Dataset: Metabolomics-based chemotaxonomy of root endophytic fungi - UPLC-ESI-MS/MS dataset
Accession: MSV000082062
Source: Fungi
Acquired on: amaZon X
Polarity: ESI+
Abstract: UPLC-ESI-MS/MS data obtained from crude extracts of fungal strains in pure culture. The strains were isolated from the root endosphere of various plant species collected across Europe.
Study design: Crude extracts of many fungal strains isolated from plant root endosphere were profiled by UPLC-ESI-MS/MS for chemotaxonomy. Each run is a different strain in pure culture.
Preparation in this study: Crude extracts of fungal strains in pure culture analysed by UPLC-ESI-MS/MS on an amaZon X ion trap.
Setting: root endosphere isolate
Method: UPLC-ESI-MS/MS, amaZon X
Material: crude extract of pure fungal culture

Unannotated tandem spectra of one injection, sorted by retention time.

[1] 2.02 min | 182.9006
163.0627[100]; 145.0669[31]; 139.0528[14]; 112.9034[13]; 141.9069[12]; 146.0220[11]; 136.0530[10]; 135.1156[10]; 152.9297[9]; 169.0219[8]

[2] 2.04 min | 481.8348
375.0163[100]; 297.9528[94]; 464.0056[86]; 462.0164[69]; 373.0060[64]; 437.0452[54]; 419.0944[47]; 374.0624[46]; 299.0021[37]; 417.1144[34]

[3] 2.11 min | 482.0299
375.0627[100]; 463.0476[31]; 464.0073[29]; 437.0354[22]; 297.9593[19]; 376.0702[18]; 465.0654[17]; 419.0359[16]; 374.0865[16]; 283.0416[14]

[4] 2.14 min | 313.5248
295.0990[100]; 253.2400[73]; 299.9166[73]; 295.9986[58]; 257.1071[57]; 125.1389[52]; 297.9502[40]; 127.9592[37]; 294.0358[37]; 291.2396[31]

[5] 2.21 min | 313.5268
123.0734[100]; 295.0276[87]; 257.2215[75]; 227.1650[73]; 211.1155[58]; 290.9330[54]; 297.1129[50]; 300.0084[50]; 267.1587[43]; 296.0936[41]

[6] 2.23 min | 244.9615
209.0666[100]; 186.2065[76]; 120.0304[71]; 227.1063[65]; 225.0258[42]; 217.1203[32]; 215.0546[32]; 183.0547[18]; 169.0991[15]; 187.0626[13]

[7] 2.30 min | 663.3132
551.2382[100]; 607.2985[96]; 608.3281[41]; 552.2343[35]; 495.2241[31]; 496.2218[23]; 645.5853[12]; 552.4082[12]; 644.8740[11]; 618.0026[10]

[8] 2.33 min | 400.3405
382.1096[100]; 383.0892[25]; 364.1411[12]; 318.1320[7]; 300.1331[7]; 383.3195[6]; 370.9944[6]; 381.0382[6]; 322.0302[5]

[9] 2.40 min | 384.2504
366.1610[100]; 322.1144[72]; 367.1300[19]; 323.1379[14]; 348.0917[9]

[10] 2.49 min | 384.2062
366.1581[100]; 322.1489[60]; 367.1496[22]; 323.1100[13]; 320.1467[7]; 368.0958[5]; 302.1273[4]

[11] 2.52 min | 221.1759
177.1154[100]; 203.0271[86]; 210.9591[75]; 190.9720[49]; 135.0488[48]; 119.1153[45]; 161.0530[44]; 147.0217[38]; 136.9596[36]; 213.9308[34]

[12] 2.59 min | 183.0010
163.0296[100]; 163.9695[67]; 123.0361[61]; 136.9417[58]; 111.0573[58]; 121.0858[56]; 165.0476[50]; 108.0765[27]; 139.1783[13]; 145.0208[12]
